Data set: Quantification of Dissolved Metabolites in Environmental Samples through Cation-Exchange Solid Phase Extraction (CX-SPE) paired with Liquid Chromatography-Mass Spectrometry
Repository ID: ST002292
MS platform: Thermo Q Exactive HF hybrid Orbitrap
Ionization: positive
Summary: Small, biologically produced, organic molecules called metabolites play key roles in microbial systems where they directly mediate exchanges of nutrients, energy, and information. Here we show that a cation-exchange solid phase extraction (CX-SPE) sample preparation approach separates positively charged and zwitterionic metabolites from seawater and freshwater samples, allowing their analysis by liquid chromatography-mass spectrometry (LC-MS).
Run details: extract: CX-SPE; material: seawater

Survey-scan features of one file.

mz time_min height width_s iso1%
79.055 0.09 8.5e4 4 -
447.346 0.09 7.7e4 4 -
186.185 0.09 7.6e4 6 -
143.107 0.09 7.0e4 4 -
217.083 0.09 6.8e4 4 -
142.000 0.09 6.7e4 4 -
399.347 0.09 4.6e4 8 -
101.079 0.12 3.8e4 31 -
381.239 0.14 8.1e4 6 -
394.189 0.14 7.2e4 6 -
280.121 0.14 5.8e4 5 -
130.134 0.14 5.2e4 6 -
533.350 0.14 4.9e4 7 -
316.176 0.14 4.9e4 12 -
294.010 0.14 4.3e4 6 -
256.264 0.14 4.1e4 6 -
136.994 0.14 3.8e4 23 -
288.207 0.14 3.3e4 9 -
432.388 0.14 2.8e4 10 -
398.125 0.15 8.6e4 14 -
126.076 0.15 3.3e4 9 -
297.192 0.15 2.8e4 12 -
340.072 0.15 2.5e4 5 -
334.002 0.15 2.4e4 7 -
75.996 0.17 5.3e4 22 -
252.138 0.17 5.2e4 12 -
373.995 0.17 2.8e4 7 -
442.275 0.18 5.4e4 74 -
82.066 0.18 3.3e4 12 -
371.229 0.18 3.1e4 45 -
329.171 0.18 2.2e4 14 -
136.971 0.22 8.3e4 32 -
475.297 0.22 2.8e4 84 -
247.166 0.22 2.6e4 20 -
179.118 0.22 2.4e4 17 -
246.134 0.22 2.0e4 18 -
282.030 0.24 6.8e4 81 -
394.234 0.24 4.9e4 25 -
345.181 0.24 2.5e4 7 -
355.103 0.25 4.6e4 38 -
192.138 0.25 2.2e4 13 -
218.211 0.25 2.0e4 12 -
119.090 0.25 1.8e4 13 -
357.968 0.27 1.5e4 13 -
90.011 0.28 5.0e4 20 -
120.081 0.28 2.7e4 79 -
138.055 0.28 1.9e4 28 -
138.969 0.30 7.9e4 34 -
227.139 0.30 3.4e4 78 -
161.096 0.30 2.3e4 17 -
406.057 0.30 1.9e4 26 -
210.185 0.30 1.8e4 18 -
130.065 0.32 2.9e4 43 -
227.397 0.32 2.4e4 4 -
318.300 0.32 2.3e4 32 -
136.112 0.32 2.2e4 23 -
89.060 0.32 1.9e4 17 -
220.169 0.33 1.7e4 13 -
108.081 0.35 4.5e4 33 -
148.112 0.35 2.8e4 64 -
314.018 0.36 2.8e4 32 -
236.081 0.36 2.7e4 84 -
111.081 0.36 2.2e4 10 -
398.994 0.36 2.0e4 15 -
82.053 0.36 1.8e4 6 -
421.234 0.36 1.8e4 9 -
144.081 0.38 3.1e4 37 -
410.183 0.40 2.2e4 36 -
283.165 0.40 2.2e4 10 -
422.202 0.40 1.4e4 8 -
166.975 0.41 8.6e4 85 -
144.928 0.41 4.4e4 70 -
323.057 0.41 3.5e4 82 -
134.097 0.41 3.5e4 45 -
179.064 0.41 3.1e4 70 -
78.956 0.41 2.4e4 81 -
88.022 0.41 2.1e4 11 -
156.138 0.41 1.8e4 12 -
105.070 0.41 1.7e4 11 -
185.129 0.43 2.5e4 19 -
244.264 0.43 2.5e4 69 -
149.117 0.43 2.3e4 41 -
256.264 0.44 2.0e4 20 -
300.195 0.44 1.9e4 15 -
273.254 0.44 1.9e4 10 -
119.086 0.44 1.7e4 12 -
88.059 0.46 1.9e4 19 -
251.985 0.46 1.6e4 8 -
209.129 0.48 1.9e4 34 -
158.165 0.48 1.6e4 7 -
170.129 0.48 1.6e4 12 -
140.986 0.49 3.4e4 111 -
366.211 0.49 2.8e4 79 -
164.118 0.49 2.0e4 23 -
120.066 0.49 1.7e4 4 -
532.439 0.49 1.6e4 14 -
445.383 0.51 5.3e4 82 -
416.021 0.51 2.7e4 31 -
399.972 0.51 2.6e4 54 -
127.062 0.51 2.3e4 10 -
410.374 0.51 2.1e4 34 -
234.185 0.51 2.0e4 21 -
540.535 0.51 2.0e4 19 -
110.080 0.52 1.9e4 5 -
240.142 0.52 1.8e4 10 -
100.040 0.52 1.7e4 8 -
281.150 0.52 1.6e4 16 -
449.338 0.54 3.7e4 64 -
506.039 0.54 2.3e4 30 -
212.165 0.54 1.7e4 19 -
155.082 0.54 1.7e4 7 -
94.053 0.54 1.5e4 6 -
294.033 0.55 4.2e4 101 -
382.201 0.55 2.4e4 32 -
261.160 0.55 2.2e4 15 -
167.154 0.55 2.0e4 20 -
314.179 0.57 2.3e4 47 -
167.118 0.57 1.9e4 11 -
294.952 0.58 4.9e4 79 -
182.190 0.58 1.9e4 19 -
446.168 0.60 8.3e4 74 -
211.294 0.60 2.9e4 91 -
209.013 0.60 2.1e4 27 -
329.171 0.60 1.9e4 12 -
308.197 0.60 1.9e4 13 -
421.049 0.60 1.8e4 17 -
493.327 0.60 1.8e4 13 -
94.025 0.60 1.6e4 6 -
312.276 0.62 4.6e4 84 -
370.186 0.62 2.0e4 11 -
158.081 0.62 1.8e4 19 -
550.709 0.63 2.5e4 8 -
255.207 0.63 2.0e4 33 -
152.071 0.63 1.5e4 8 -
218.211 0.65 2.0e4 24 -
156.138 0.65 1.7e4 5 -
298.176 0.66 3.3e4 79 -
613.245 0.66 2.7e4 81 -
227.372 0.66 2.1e4 8 -
131.082 0.66 1.9e4 18 -
120.066 0.66 1.7e4 10 -
302.305 0.68 4.0e4 86 -
299.160 0.68 1.8e4 8 -
245.079 0.69 1.9e4 10 -
126.077 0.71 3.2e4 7 -
273.254 0.71 2.1e4 6 -
145.986 0.71 1.8e4 10 -
384.978 0.71 1.7e4 8 -
252.025 0.73 2.2e4 41 -
352.260 0.73 2.2e4 8 -
220.169 0.73 1.9e4 15 -
335.978 0.73 1.8e4 8 -
127.062 0.73 1.7e4 8 -
61.068 0.73 1.6e4 10 -
251.985 0.73 1.5e4 6 -
453.190 0.73 1.4e4 7 -
166.086 0.74 2.4e4 66 -
240.142 0.74 2.0e4 9 -
164.082 0.74 1.9e4 7 -
234.185 0.74 1.8e4 21 -
121.076 0.74 1.6e4 7 -
358.162 0.74 1.5e4 5 -
80.948 0.77 5.4e4 109 -
179.118 0.77 2.2e4 18 -
61.062 0.77 2.1e4 81 -
289.249 0.77 1.9e4 8 -
258.243 0.77 1.9e4 18 -
191.129 0.77 1.7e4 14 -
106.066 0.77 1.5e4 11 -
164.136 0.77 1.4e4 6 -
467.147 0.79 3.5e4 73 -
370.234 0.80 1.7e4 21 -
503.124 0.82 6.1e4 68 -
407.050 0.82 3.3e4 93 -
108.056 0.82 2.0e4 13 -
170.129 0.82 1.8e4 14 -
302.223 0.82 1.6e4 5 -
126.086 0.84 3.6e4 69 -
134.071 0.84 2.6e4 93 -
226.122 0.84 2.5e4 47 -
399.347 0.84 2.3e4 28 -
540.535 0.84 2.3e4 62 -
227.362 0.84 2.2e4 9 -
445.666 0.84 1.9e4 5 -
150.128 0.84 1.7e4 15 -
461.139 0.85 3.3e4 72 -
411.260 0.85 2.8e4 79 -
193.159 0.85 2.0e4 11 -
663.453 0.85 1.9e4 47 -
358.163 0.85 1.8e4 5 -
217.089 0.85 1.6e4 11 -
532.439 0.85 1.4e4 16 -
126.077 0.87 3.0e4 6 -
179.035 0.87 2.4e4 67 -
288.144 0.87 1.8e4 22 -
256.264 0.87 1.8e4 27 -
316.321 0.87 1.7e4 13 -
346.010 0.87 1.6e4 6 -
550.709 0.88 2.8e4 30 -
161.096 0.88 2.0e4 50 -
